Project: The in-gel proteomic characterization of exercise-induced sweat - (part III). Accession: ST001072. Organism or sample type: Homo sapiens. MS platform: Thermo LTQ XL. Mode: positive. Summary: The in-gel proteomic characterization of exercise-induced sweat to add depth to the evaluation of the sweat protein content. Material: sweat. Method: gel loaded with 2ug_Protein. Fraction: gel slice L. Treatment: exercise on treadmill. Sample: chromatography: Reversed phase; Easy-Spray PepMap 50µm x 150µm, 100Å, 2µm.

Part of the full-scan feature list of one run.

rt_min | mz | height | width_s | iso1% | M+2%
39.84 | 836.689 | 5.5e4 | 55 | - | -
39.84 | 1165.797 | 4.9e4 | 55 | - | -
39.84 | 1311.323 | 3.8e4 | 31 | 134 | -
39.84 | 840.441 | 3.1e4 | 39 | - | -
39.84 | 1010.881 | 2.1e4 | 47 | - | -
39.84 | 995.462 | 1.4e4 | 79 | - | -
39.84 | 968.057 | 1.1e4 | 96 | - | -
39.84 | 418.994 | 8.3e3 | 276 | - | -
39.96 | 700.345 | 6.0e4 | 39 | - | -
39.96 | 931.950 | 4.7e4 | 31 | - | -
39.96 | 888.131 | 4.0e4 | 23 | - | -
39.96 | 936.447 | 3.1e4 | 47 | - | -
39.96 | 945.424 | 2.6e4 | 39 | - | -
39.96 | 828.183 | 2.1e4 | 63 | - | -
39.96 | 1231.086 | 1.4e4 | 39 | - | -
39.96 | 489.053 | 1.1e4 | 104 | - | -
39.96 | 821.393 | 8.6e3 | 63 | - | -
40.08 | 985.950 | 2.8e4 | 47 | - | -
40.21 | 837.922 | 2.3e4 | 40 | - | -
40.21 | 1015.671 | 9.1e3 | 98 | - | -
40.21 | 897.439 | 8.1e3 | 113 | - | -
40.21 | 505.102 | 8.1e3 | 251 | - | -
40.35 | 1010.526 | 5.6e4 | 32 | 83 | -
40.35 | 877.501 | 3.2e4 | 24 | - | -
40.35 | 683.695 | 2.7e4 | 32 | - | -
40.35 | 823.061 | 2.4e4 | 41 | - | -
40.35 | 1017.870 | 1.7e4 | 65 | - | -
40.35 | 1014.868 | 1.2e4 | 65 | - | -
40.35 | 970.657 | 6.5e3 | 40 | - | -
40.49 | 830.196 | 7.0e4 | 24 | 84 | -
40.49 | 829.946 | 5.2e4 | 24 | 50 | -
40.49 | 758.412 | 2.9e4 | 63 | 58 | -
40.49 | 1243.929 | 9.7e3 | 57 | - | -
40.62 | 1206.516 | 4.1e4 | 49 | - | -
40.62 | 914.474 | 3.6e4 | 41 | - | -
40.62 | 894.954 | 1.7e4 | 79 | - | -
40.62 | 457.740 | 1.5e4 | 49 | - | -
40.62 | 993.670 | 1.3e4 | 57 | - | -
40.62 | 1205.828 | 1.1e4 | 57 | - | -
40.62 | 389.181 | 8.4e3 | 57 | - | -
40.62 | 960.515 | 8.1e3 | 65 | - | -
40.75 | 833.189 | 3.6e4 | 32 | - | -
40.75 | 1058.574 | 1.4e4 | 66 | - | -
40.75 | 1210.575 | 1.2e4 | 49 | - | -
40.75 | 1234.335 | 1.1e4 | 58 | - | -
40.75 | 1033.854 | 6.6e3 | 49 | - | -
40.89 | 1009.041 | 2.6e4 | 66 | - | -
40.89 | 750.377 | 8.9e3 | 82 | - | -
40.89 | 857.632 | 7.1e3 | 115 | - | -
40.89 | 369.121 | 6.5e3 | 115 | - | -
41.02 | 830.938 | 9.2e3 | 49 | - | -
41.02 | 1065.082 | 7.0e3 | 90 | - | -
41.02 | 447.115 | 6.1e3 | 196 | - | -
41.16 | 996.434 | 2.9e4 | 41 | 131 | -
41.16 | 1114.250 | 1.0e4 | 82 | - | -
41.16 | 1205.573 | 9.4e3 | 58 | - | -
41.16 | 786.933 | 7.1e3 | 49 | - | -
41.30 | 937.481 | 1.2e4 | 41 | - | -
41.30 | 1138.532 | 1.2e4 | 66 | - | -
41.30 | 446.118 | 8.3e3 | 246 | - | -
41.30 | 767.898 | 7.6e3 | 83 | - | -
41.43 | 1200.251 | 6.3e4 | 33 | - | -
41.43 | 589.296 | 2.3e4 | 41 | - | -
41.43 | 993.957 | 1.6e4 | 41 | - | -
41.43 | 1101.512 | 1.6e4 | 74 | - | -
41.43 | 371.314 | 1.5e4 | 1228 | - | -
41.43 | 1381.591 | 1.4e4 | 41 | - | -
41.43 | 997.922 | 1.2e4 | 49 | - | -
41.43 | 431.084 | 1.2e4 | 1175 | - | -
41.43 | 824.442 | 1.1e4 | 83 | - | -
41.43 | 1207.574 | 1.1e4 | 91 | - | -
41.43 | 1005.419 | 1.1e4 | 33 | - | -
41.43 | 1101.853 | 9.7e3 | 98 | - | -
41.43 | 417.032 | 7.0e3 | 124 | - | -
41.58 | 1087.581 | 9.4e3 | 66 | - | -
41.58 | 991.472 | 7.8e3 | 91 | - | -
41.71 | 899.448 | 3.7e4 | 33 | 56 | -
41.71 | 982.463 | 3.6e4 | 41 | - | -
41.71 | 577.124 | 1.2e4 | 366 | - | -
41.71 | 951.027 | 5.9e3 | 99 | - | -
41.71 | 870.915 | 5.0e3 | 58 | - | -
41.85 | 1255.155 | 4.2e4 | 33 | - | -
41.85 | 657.233 | 3.5e4 | 33 | - | -
41.85 | 1263.149 | 2.4e4 | 25 | - | -
41.85 | 1269.498 | 1.7e4 | 33 | - | -
41.85 | 1025.152 | 1.7e4 | 25 | - | -
41.98 | 1134.526 | 4.7e4 | 41 | - | -
41.98 | 773.386 | 4.3e4 | 25 | - | -
41.98 | 1134.277 | 4.1e4 | 41 | 79 | -
41.98 | 773.135 | 3.9e4 | 25 | 58 | -
41.98 | 772.885 | 2.7e4 | 25 | - | -
41.98 | 871.427 | 2.5e4 | 41 | - | -
41.98 | 985.474 | 1.3e4 | 66 | - | -
42.12 | 360.026 | 1.4e4 | 366 | - | -
42.12 | 678.857 | 4.3e3 | 123 | - | -
42.12 | 603.276 | 3.3e3 | 66 | - | -
42.26 | 852.077 | 2.6e4 | 25 | - | -
42.26 | 999.823 | 7.2e3 | 115 | - | -
42.40 | 1122.107 | 2.3e4 | 25 | 72 | -
42.40 | 749.074 | 1.2e4 | 41 | - | -
42.54 | 562.014 | 1.5e4 | 57 | - | -
42.54 | 913.140 | 1.4e4 | 41 | 145 | -
42.54 | 1113.919 | 5.9e3 | 66 | - | -
42.54 | 563.992 | 5.7e3 | 82 | - | -
42.68 | 1012.988 | 1.8e4 | 25 | - | -
42.68 | 540.032 | 1.0e4 | 82 | - | -
42.81 | 994.863 | 1.5e4 | 49 | - | -
42.81 | 430.886 | 1.0e4 | 180 | - | -
42.81 | 361.024 | 8.4e3 | 301 | - | -
42.81 | 373.079 | 5.9e3 | 213 | - | -
42.81 | 1051.509 | 4.3e3 | 49 | - | -
42.81 | 955.936 | 3.8e3 | 106 | - | -
42.81 | 490.053 | 3.0e3 | 65 | - | -
42.95 | 1000.191 | 7.0e3 | 57 | - | -
42.95 | 898.411 | 5.0e3 | 73 | - | -
42.95 | 1000.525 | 4.1e3 | 73 | - | -
42.95 | 995.525 | 4.1e3 | 40 | - | -
42.95 | 434.881 | 3.4e3 | 41 | - | -
43.08 | 1025.151 | 1.7e4 | 40 | - | -
43.08 | 683.027 | 6.8e3 | 65 | - | -
43.08 | 683.362 | 3.6e3 | 82 | - | -
43.21 | 657.233 | 4.5e4 | 65 | 26 | -
43.21 | 1507.683 | 4.0e4 | 24 | - | -
43.21 | 1659.734 | 3.7e4 | 24 | - | -
43.21 | 1131.514 | 3.5e4 | 40 | - | -
43.21 | 1131.265 | 3.0e4 | 40 | - | -
43.21 | 1659.065 | 2.6e4 | 24 | 87 | -
43.21 | 1514.023 | 1.9e4 | 24 | - | -
43.21 | 1513.686 | 1.7e4 | 32 | - | -
43.21 | 1514.356 | 1.1e4 | 24 | - | -
43.21 | 715.276 | 7.2e3 | 41 | - | -
43.21 | 819.286 | 6.5e3 | 40 | - | -
43.35 | 1440.658 | 4.9e4 | 24 | - | -
43.35 | 1114.612 | 2.5e4 | 24 | - | -
43.35 | 512.195 | 9.8e3 | 49 | - | -
43.35 | 392.021 | 4.4e3 | 32 | - | -
43.49 | 1391.304 | 6.7e4 | 24 | 239 | -
43.49 | 366.138 | 4.4e4 | 48 | 14 | -
43.49 | 1044.231 | 3.1e4 | 24 | - | -
43.49 | 1043.980 | 3.0e4 | 24 | - | -
43.49 | 1116.103 | 2.5e4 | 24 | - | -
43.49 | 1759.342 | 1.4e4 | 32 | - | -
43.49 | 1044.479 | 1.4e4 | 24 | - | -
43.49 | 1758.838 | 1.4e4 | 32 | - | -
43.49 | 1678.312 | 1.3e4 | 24 | - | -
43.49 | 1904.889 | 1.1e4 | 40 | - | -
43.62 | 441.990 | 2.3e4 | 32 | - | -
43.76 | 945.486 | 3.1e4 | 24 | 104 | -
43.76 | 902.063 | 1.1e4 | 41 | - | -
43.76 | 393.296 | 4.8e3 | 164 | - | -
43.89 | 1024.823 | 1.7e4 | 32 | 49 | -
44.03 | 889.630 | 4.5e4 | 24 | - | -
44.03 | 970.506 | 2.8e4 | 41 | - | -
44.03 | 821.275 | 2.2e4 | 113 | - | -
44.16 | 838.822 | 7.0e4 | 65 | - | -
44.16 | 930.149 | 6.3e4 | 33 | 58 | -
44.16 | 930.483 | 4.9e4 | 81 | - | -
44.16 | 929.981 | 3.6e4 | 57 | 231 | -
44.16 | 801.738 | 3.2e4 | 33 | - | -
44.16 | 1116.178 | 2.9e4 | 33 | - | -
44.30 | 838.669 | 6.6e4 | 128 | - | -
44.30 | 838.977 | 3.0e4 | 136 | - | -
44.30 | 793.691 | 2.9e4 | 112 | - | -
44.30 | 839.593 | 2.3e4 | 41 | - | -
44.30 | 930.816 | 1.9e4 | 49 | - | -
44.30 | 970.232 | 1.9e4 | 57 | - | -
44.44 | 1088.870 | 2.8e4 | 175 | - | -
44.44 | 991.154 | 2.7e4 | 151 | - | -
44.44 | 970.596 | 2.6e4 | 105 | - | -
44.44 | 970.686 | 2.6e4 | 73 | - | -
44.44 | 991.336 | 2.1e4 | 81 | - | -
44.44 | 920.644 | 1.4e4 | 57 | - | -
44.58 | 907.642 | 6.6e4 | 175 | - | -
44.58 | 837.130 | 6.1e4 | 41 | 37 | -
44.58 | 777.479 | 4.0e4 | 136 | - | -
44.58 | 1209.521 | 3.2e4 | 167 | - | -
44.58 | 726.181 | 2.7e4 | 41 | - | -
44.58 | 776.620 | 2.6e4 | 41 | - | -
44.58 | 872.760 | 2.0e4 | 207 | - | -
44.58 | 776.478 | 1.9e4 | 152 | - | -
44.58 | 762.756 | 1.7e4 | 73 | - | -
44.58 | 990.609 | 9.7e3 | 48 | - | -
44.71 | 1088.368 | 7.3e4 | 120 | - | -
44.71 | 778.123 | 7.2e4 | 128 | 79 | -
44.71 | 907.726 | 5.3e4 | 119 | - | -
44.71 | 725.781 | 3.8e4 | 57 | - | -
44.71 | 821.428 | 3.0e4 | 113 | - | -
44.71 | 1209.632 | 2.6e4 | 136 | - | -
44.71 | 835.974 | 2.6e4 | 72 | - | -
44.71 | 836.284 | 2.3e4 | 105 | - | -
44.71 | 1067.554 | 2.3e4 | 57 | - | -
44.71 | 820.432 | 2.1e4 | 89 | - | -
44.71 | 909.643 | 2.0e4 | 110 | - | -
44.71 | 969.622 | 2.0e4 | 81 | - | -
44.71 | 820.507 | 2.0e4 | 41 | - | -
44.71 | 803.970 | 2.0e4 | 41 | - | -
44.71 | 836.128 | 1.9e4 | 128 | - | -
44.71 | 840.823 | 1.8e4 | 41 | - | -
44.71 | 849.827 | 1.8e4 | 49 | - | -
44.71 | 776.694 | 1.7e4 | 89 | - | -
